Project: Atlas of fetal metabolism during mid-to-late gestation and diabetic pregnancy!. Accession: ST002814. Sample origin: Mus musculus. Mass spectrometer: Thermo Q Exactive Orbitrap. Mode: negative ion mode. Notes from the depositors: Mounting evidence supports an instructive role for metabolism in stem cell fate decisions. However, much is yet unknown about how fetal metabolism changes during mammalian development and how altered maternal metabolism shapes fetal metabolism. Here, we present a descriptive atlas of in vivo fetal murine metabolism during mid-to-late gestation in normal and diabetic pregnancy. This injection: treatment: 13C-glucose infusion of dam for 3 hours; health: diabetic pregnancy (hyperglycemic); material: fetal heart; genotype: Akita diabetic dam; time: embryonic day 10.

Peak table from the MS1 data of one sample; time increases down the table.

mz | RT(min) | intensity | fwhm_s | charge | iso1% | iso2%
283.2639 | 22.80 | 1.1e6 | 26 | 1 | 19 | -
311.1683 | 22.85 | 5.4e5 | 23 | 1 | 17 | 4
325.1837 | 22.85 | 4.4e5 | 23 | 1 | 20 | -
94.9917 | 22.85 | 3.9e5 | 38 | - | - | -
101.0594 | 22.85 | 3.7e5 | 72 | - | - | -
172.9568 | 22.96 | 9.1e5 | 30 | - | - | -
121.0282 | 23.24 | 4.9e5 | 29 | - | - | -
101.0594 | 23.24 | 4.1e5 | 21 | - | - | -
166.0532 | 23.36 | 2.1e6 | 75 | - | - | -
101.0594 | 23.48 | 4.3e5 | 22 | - | - | -
94.9793 | 23.60 | 2.2e6 | 88 | - | - | -
121.0282 | 23.73 | 4.8e5 | 58 | - | - | -
135.9438 | 24.03 | 3.4e5 | 173 | - | - | -
166.0532 | 24.21 | 2.5e6 | 51 | - | - | -
101.0594 | 24.94 | 4.8e5 | 127 | - | - | -
101.0596 | 25.84 | 4.2e5 | 29 | - | - | -
101.0594 | 27.59 | 4.6e5 | 14 | - | - | -
